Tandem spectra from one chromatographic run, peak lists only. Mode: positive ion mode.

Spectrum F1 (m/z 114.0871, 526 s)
> mz[114.0591]=19
> mz[114.0881]=100

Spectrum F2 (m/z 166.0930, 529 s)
> mz[124.0828]=77
> mz[126.0993]=37
> mz[138.1023]=100

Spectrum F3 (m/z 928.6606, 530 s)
> mz[117.0912]=25
> mz[227.1999]=100
> mz[228.2039]=18
> mz[247.8535]=12
> mz[271.2252]=11
> mz[315.2772]=11
> mz[395.7811]=10
> mz[400.8213]=12
> mz[416.8787]=20
> mz[495.9900]=13
> mz[592.7965]=10
> mz[687.4992]=14
> mz[704.5856]=15
> mz[759.0032]=11
> mz[761.9841]=14
> mz[794.5499]=12
> mz[814.4881]=10
> mz[826.7189]=17
> mz[907.6939]=14
> mz[911.6622]=13
> mz[924.0056]=11
> mz[925.0076]=11

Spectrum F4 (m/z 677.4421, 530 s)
> mz[190.9036]=91
> mz[227.2084]=55
> mz[242.8450]=55
> mz[279.2350]=60
> mz[284.8084]=45
> mz[288.8386]=64
> mz[327.1837]=55
> mz[362.8543]=46
> mz[379.0164]=73
> mz[495.2563]=77
> mz[498.3860]=42
> mz[508.9956]=57
> mz[511.3644]=51
> mz[512.3789]=60
> mz[565.4081]=100
> mz[617.8523]=79
> mz[621.4189]=76
> mz[622.6909]=56
> mz[664.4415]=58
> mz[668.4366]=72
> mz[675.5175]=52
> mz[675.5627]=79

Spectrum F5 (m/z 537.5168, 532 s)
> mz[281.2928]=20
> mz[282.2778]=100
> mz[283.2817]=24
> mz[299.3043]=31
> mz[300.3080]=3

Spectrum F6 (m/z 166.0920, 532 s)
> mz[111.0944]=32
> mz[119.9563]=26
> mz[124.0846]=35
> mz[125.0696]=27
> mz[148.0881]=27
> mz[149.0687]=29
> mz[166.0948]=100

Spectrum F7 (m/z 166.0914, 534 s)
> mz[112.0421]=51
> mz[112.1064]=18
> mz[124.0847]=100
> mz[125.0736]=66
> mz[125.0891]=74
> mz[147.9404]=41
> mz[149.0833]=56

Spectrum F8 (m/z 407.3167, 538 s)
> mz[93.9694]=16
> mz[117.8494]=16
> mz[190.9024]=57
> mz[319.2102]=43
> mz[350.1910]=100
> mz[359.3599]=46
> mz[369.2616]=42
> mz[373.3424]=59
> mz[394.9427]=16
> mz[405.3449]=96

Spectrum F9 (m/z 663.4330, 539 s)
> mz[225.9767]=18
> mz[244.8449]=10
> mz[251.0483]=36
> mz[281.1330]=11
> mz[327.0759]=60
> mz[328.0870]=12
> mz[371.1725]=10
> mz[383.1384]=56
> mz[384.1407]=19
> mz[417.2298]=13
> mz[439.2009]=53
> mz[484.2972]=11
> mz[495.1921]=10
> mz[495.2612]=100
> mz[496.2697]=48
> mz[498.2859]=10
> mz[551.3311]=50
> mz[552.3224]=22
> mz[564.3374]=16
> mz[607.4048]=21
> mz[608.3851]=30
> mz[661.5204]=10

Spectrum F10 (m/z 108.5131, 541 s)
> mz[90.5063]=100

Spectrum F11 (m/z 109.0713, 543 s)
> mz[88.9998]=63
> mz[109.0744]=100

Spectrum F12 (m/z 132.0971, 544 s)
> mz[84.0061]=16
> mz[88.0037]=100
> mz[98.9586]=59

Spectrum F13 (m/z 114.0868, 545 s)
> mz[114.0482]=16
> mz[114.0917]=100

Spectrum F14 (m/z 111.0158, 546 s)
> mz[98.0061]=100

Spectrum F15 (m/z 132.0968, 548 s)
> mz[86.0947]=54
> mz[99.5097]=100
> mz[99.5375]=24
> mz[100.5080]=53
> mz[108.5169]=79
> mz[109.5146]=38
> mz[111.0185]=34

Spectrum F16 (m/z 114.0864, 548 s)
> mz[114.0732]=22
> mz[114.0891]=100
> mz[114.5509]=7

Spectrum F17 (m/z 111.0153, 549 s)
> mz[99.5113]=68
> mz[100.5080]=79
> mz[102.6471]=13
> mz[108.5165]=60
> mz[109.5132]=100

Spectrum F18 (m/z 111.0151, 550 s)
> mz[106.5136]=100

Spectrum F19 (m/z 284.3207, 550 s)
> mz[148.9524]=100
> mz[157.0898]=63
> mz[192.8711]=97
> mz[230.8610]=48
> mz[239.1189]=55
> mz[261.9006]=98
> mz[262.8922]=58

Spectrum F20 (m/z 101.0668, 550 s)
> mz[100.1115]=15
> mz[101.0696]=100

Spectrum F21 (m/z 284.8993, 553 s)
> mz[125.0678]=100
> mz[158.9647]=69
> mz[184.1017]=55
> mz[193.0110]=87
> mz[205.8824]=53
> mz[216.0766]=76
> mz[225.1136]=75
> mz[228.8936]=64
> mz[230.1024]=77
> mz[244.8857]=79
> mz[251.9105]=30

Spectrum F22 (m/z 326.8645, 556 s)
> mz[90.9753]=35
> mz[133.9711]=20
> mz[158.9611]=100
> mz[158.9850]=25
> mz[160.9027]=34
> mz[176.9685]=42
> mz[185.1331]=19
> mz[192.9701]=26
> mz[246.2304]=25
> mz[260.2447]=6
> mz[261.9030]=50
> mz[265.0966]=15
> mz[279.8962]=23
> mz[281.9009]=61
> mz[285.2068]=25
> mz[302.8995]=22
> mz[309.0900]=22
> mz[325.2980]=4

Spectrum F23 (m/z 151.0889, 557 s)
> mz[111.0519]=76
> mz[112.0189]=100
> mz[132.9678]=66
> mz[133.0823]=62
> mz[147.0533]=14

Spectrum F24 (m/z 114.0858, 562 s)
> mz[113.1012]=17
> mz[114.0907]=100

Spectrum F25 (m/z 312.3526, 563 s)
> mz[97.9520]=23
> mz[176.0714]=100
> mz[254.8195]=73

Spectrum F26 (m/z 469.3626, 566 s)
> mz[101.0579]=79
> mz[154.8354]=20
> mz[184.8855]=90
> mz[218.0385]=20
> mz[249.9883]=83
> mz[268.2668]=99
> mz[285.0801]=34
> mz[287.1690]=53
> mz[300.9727]=67
> mz[319.1809]=100
> mz[401.1669]=39
> mz[401.2169]=78
> mz[430.9995]=12

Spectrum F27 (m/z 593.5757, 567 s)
> mz[171.0331]=4
> mz[229.9831]=9
> mz[231.0075]=8
> mz[255.1112]=7
> mz[259.1259]=3
> mz[260.0407]=6
> mz[270.9475]=12
> mz[306.8232]=11
> mz[309.3287]=5
> mz[310.3085]=100
> mz[311.3107]=22
> mz[313.2009]=10
> mz[321.2522]=6
> mz[327.3374]=14
> mz[328.3408]=27
> mz[338.7293]=10
> mz[426.8040]=6
> mz[550.9937]=5
> mz[591.3779]=5

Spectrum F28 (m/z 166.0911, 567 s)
> mz[80.9454]=79
> mz[82.0264]=99
> mz[84.0826]=82
> mz[124.0885]=27
> mz[125.0688]=71
> mz[136.0976]=40
> mz[136.9586]=100

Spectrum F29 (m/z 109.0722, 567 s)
> mz[108.0788]=19
> mz[109.0390]=20
> mz[109.0753]=100
> mz[109.1394]=5

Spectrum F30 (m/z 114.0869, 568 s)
> mz[93.5044]=100

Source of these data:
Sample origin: Homo sapiens
MS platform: maXis
Study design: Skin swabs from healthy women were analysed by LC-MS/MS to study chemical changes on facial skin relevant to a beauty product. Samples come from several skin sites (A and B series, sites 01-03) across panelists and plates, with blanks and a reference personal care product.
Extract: ethanol-water 1:1
Material: facial skin swab
Method: C18 reverse phase, ESI positive, maXis
Clinical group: healthy
Project: Shiseido skin samples
